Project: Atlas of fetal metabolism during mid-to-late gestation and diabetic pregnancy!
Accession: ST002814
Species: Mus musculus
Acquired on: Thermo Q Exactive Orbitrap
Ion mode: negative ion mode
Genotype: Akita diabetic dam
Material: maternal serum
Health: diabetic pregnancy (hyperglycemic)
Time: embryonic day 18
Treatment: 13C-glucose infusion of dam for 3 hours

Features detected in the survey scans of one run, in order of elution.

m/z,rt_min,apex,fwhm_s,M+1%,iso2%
288.9917,6.79,1.1e5,18,-,-
150.8850,6.79,9.5e4,29,-,-
321.0813,6.79,8.8e4,11,-,-
259.1223,6.79,8.3e4,14,-,-
325.0634,6.79,6.9e4,14,-,-
120.0109,6.79,6.4e4,24,-,-
203.0660,6.84,4.5e5,18,-,-
147.0394,6.84,4.3e5,15,-,-
96.9786,6.84,3.7e5,21,-,-
96.9935,6.84,3.5e5,15,-,-
218.9395,6.84,2.2e5,24,-,-
299.0232,6.84,2.1e5,15,-,-
438.1460,6.84,2.0e5,18,-,-
161.0075,6.84,1.9e5,23,-,-
185.0108,6.84,1.5e5,18,-,-
96.9437,6.84,1.4e5,23,-,-
220.9361,6.84,1.3e5,24,-,-
118.0833,6.84,1.1e5,12,-,-
108.9003,6.84,1.1e5,26,-,-
229.0009,6.84,9.8e4,11,-,-
190.0497,6.84,8.4e4,20,-,-
315.0917,6.84,6.0e4,21,-,-
275.0456,6.84,5.5e4,18,-,-
263.9891,6.89,5.5e5,23,26,-
274.9761,6.89,3.0e5,15,-,-
276.9741,6.89,2.8e5,15,-,-
96.9700,6.89,2.5e5,29,-,-
133.0505,6.89,2.2e5,32,-,-
263.9978,6.89,2.1e5,42,-,-
265.9960,6.89,1.9e5,23,-,-
373.0751,6.89,1.1e5,26,-,-
353.0529,6.89,9.1e4,18,-,-
139.9829,6.89,8.8e4,21,-,-
402.1029,6.94,5.7e5,15,-,-
392.1111,6.94,5.7e5,15,-,-
405.1131,6.94,5.4e5,12,22,-
91.0294,6.94,4.5e5,12,-,-
393.1144,6.94,4.5e5,12,-,-
388.1229,6.94,3.8e5,18,-,-
195.0373,6.94,3.6e5,27,-,-
196.0627,6.94,3.3e5,21,-,-
397.1277,6.94,3.2e5,12,-,-
195.0312,6.94,2.8e5,15,-,-
195.0898,6.94,2.4e5,24,-,-
195.0642,6.94,2.2e5,21,-,-
395.1210,6.94,2.0e5,12,-,-
203.0739,6.94,1.9e5,27,-,-
253.0083,6.94,1.6e5,12,-,-
201.1010,6.94,1.6e5,21,-,-
198.1333,6.94,1.4e5,27,-,-
201.1449,6.94,1.3e5,18,-,-
178.0423,6.94,1.1e5,32,-,-
201.0794,6.94,1.1e5,12,-,-
152.8821,6.94,1.0e5,24,-,-
255.0123,6.94,9.3e4,15,-,-
214.0711,6.94,9.1e4,27,-,-
304.0145,6.94,9.0e4,24,-,-
381.1328,6.99,5.7e5,24,31,20
377.1193,6.99,5.5e5,21,-,-
94.9235,6.99,5.0e5,35,-,-
378.1228,6.99,4.8e5,24,-,-
394.1174,6.99,4.4e5,12,-,-
398.0969,6.99,4.2e5,12,-,-
196.0250,6.99,3.3e5,21,-,-
190.0308,6.99,3.3e5,18,-,-
403.1059,6.99,2.6e5,12,-,-
369.0829,6.99,2.4e5,18,-,-
212.0192,6.99,2.4e5,15,-,-
379.1261,6.99,2.3e5,15,-,-
197.0282,6.99,2.2e5,21,-,-
380.1294,6.99,1.6e5,21,-,-
89.0131,6.99,1.5e5,45,-,-
395.1384,6.99,1.3e5,12,-,-
292.1027,6.99,1.3e5,15,-,-
468.1492,6.99,1.1e5,29,-,-
217.0565,6.99,1.1e5,38,-,-
218.1268,6.99,1.1e5,41,-,-
96.9205,6.99,1.0e5,26,-,-
154.0389,6.99,1.0e5,12,-,-
238.9856,6.99,9.8e4,29,-,-
206.0477,6.99,8.1e4,18,-,-
353.0873,7.04,5.1e5,21,-,-
221.0603,7.04,3.1e5,32,-,-
316.1135,7.04,2.9e5,21,-,-
195.0853,7.04,2.8e5,21,-,-
121.0396,7.04,2.5e5,12,-,-
392.1282,7.04,2.3e5,21,-,-
195.9784,7.04,2.2e5,18,-,-
190.0374,7.04,1.8e5,18,-,-
312.1048,7.04,1.5e5,15,-,-
155.0576,7.04,1.4e5,21,-,-
352.0914,7.04,1.3e5,18,-,-
322.1337,7.04,1.3e5,12,-,-
197.9848,7.04,1.2e5,21,-,-
409.1002,7.04,1.2e5,27,-,-
403.0520,7.04,1.1e5,12,-,-
215.0454,7.09,4.8e5,42,-,-
216.9912,7.09,3.8e5,47,-,-
214.9864,7.09,3.5e5,18,-,-
170.0556,7.09,2.7e5,27,-,-
215.0553,7.09,2.6e5,35,-,-
318.0402,7.09,2.2e5,21,-,-
345.1025,7.09,1.7e5,21,-,-
154.0816,7.09,1.6e5,21,-,-
159.0646,7.09,1.4e5,24,-,-
403.0798,7.09,1.3e5,15,-,-
216.9844,7.09,1.3e5,33,-,-
302.1343,7.09,1.3e5,18,-,-
223.1373,7.09,1.2e5,30,-,-
285.0740,7.09,1.1e5,15,-,-
379.0670,7.09,1.0e5,26,-,-
320.0377,7.09,1.0e5,12,-,-
165.0622,7.09,9.8e4,29,-,-
218.0045,7.09,8.7e4,41,-,-
166.0372,7.14,5.7e5,15,-,-
220.9657,7.14,5.6e5,18,-,-
297.1069,7.14,5.3e5,12,-,-
195.0422,7.14,5.3e5,15,-,-
103.0294,7.14,4.9e5,15,-,-
288.0841,7.14,2.8e5,27,-,-
293.0089,7.14,2.4e5,24,-,-
217.0723,7.14,2.3e5,24,-,-
217.9560,7.14,1.8e5,30,-,-
222.9613,7.14,1.7e5,33,-,-
218.0766,7.14,1.7e5,33,-,-
347.0734,7.14,1.6e5,36,-,-
281.0258,7.14,1.4e5,21,-,-
154.0100,7.14,1.3e5,12,-,-
188.0190,7.14,1.1e5,15,-,-
221.0062,7.14,1.0e5,33,-,-
217.0201,7.18,5.0e5,24,-,-
216.9957,7.18,4.7e5,44,24,-
216.9420,7.18,3.7e5,21,-,-
217.0177,7.18,3.7e5,42,-,-
292.0345,7.18,2.4e5,18,-,-
124.0000,7.18,2.4e5,30,-,-
337.0989,7.18,2.0e5,24,-,-
183.9616,7.18,1.7e5,18,-,-
340.1440,7.18,1.5e5,36,-,-
462.1268,7.18,1.5e5,24,-,-
355.0655,7.18,1.4e5,21,-,-
395.0942,7.18,7.3e4,21,-,-
215.0176,7.24,4.3e5,41,-,-
386.1445,7.24,3.8e5,24,-,-
179.0803,7.24,3.5e5,24,-,-
89.0319,7.24,3.4e5,27,-,-
511.1583,7.24,3.3e5,18,-,-
221.0627,7.24,3.3e5,44,-,-
89.0423,7.24,3.3e5,18,-,-
215.0484,7.24,2.7e5,47,-,-
221.1411,7.24,2.6e5,24,-,-
216.0457,7.24,2.3e5,15,-,-
294.0275,7.24,2.3e5,33,-,-
255.0755,7.24,2.2e5,21,-,-
217.0052,7.24,2.1e5,44,-,-
407.0780,7.24,2.1e5,15,-,-
179.0620,7.24,1.9e5,26,-,-
343.0896,7.24,1.8e5,27,-,-
279.0756,7.24,1.7e5,24,-,-
435.1372,7.24,1.5e5,18,-,-
218.0084,7.24,1.5e5,42,-,-
101.0337,7.24,1.4e5,39,-,-
71.0187,7.24,1.2e5,24,-,-
201.0367,7.24,1.1e5,30,-,-
119.0473,7.24,1.1e5,27,-,-
92.0425,7.24,1.0e5,27,-,-
334.1243,7.28,4.8e5,35,33,-
132.0366,7.28,4.6e5,32,-,-
214.9894,7.28,4.1e5,42,19,-
221.0129,7.28,3.5e5,42,-,-
215.0095,7.28,3.3e5,30,-,-
179.1168,7.28,3.2e5,24,-,-
133.0400,7.28,2.9e5,33,-,-
505.1037,7.28,2.6e5,15,-,-
438.1474,7.28,2.6e5,24,-,-
268.1027,7.28,2.4e5,21,-,-
225.0530,7.28,2.3e5,38,-,-
112.0500,7.28,2.3e5,39,-,-
96.0156,7.28,2.2e5,30,-,-
115.0384,7.28,2.0e5,38,-,-
217.0011,7.28,1.9e5,39,-,-
370.1543,7.28,1.8e5,24,-,-
113.0545,7.28,1.7e5,30,-,-
123.9988,7.28,1.7e5,21,-,-
251.0164,7.28,1.6e5,18,-,-
97.0189,7.28,1.6e5,36,-,-
125.0163,7.28,1.5e5,24,-,-
223.0635,7.28,1.5e5,27,-,-
101.0492,7.28,1.4e5,18,-,-
185.1015,7.28,1.3e5,12,-,-
99.0435,7.28,1.2e5,41,-,-
259.0116,7.28,1.2e5,36,-,-
187.0789,7.28,1.1e5,30,-,-
235.1691,7.28,1.1e5,355,-,-
112.0149,7.28,8.2e4,24,-,-
368.1478,7.33,4.9e5,27,29,-
124.0019,7.33,4.7e5,18,-,-
125.0228,7.33,4.6e5,33,-,-
215.0736,7.33,4.6e5,41,-,-
125.0051,7.33,4.5e5,27,-,-
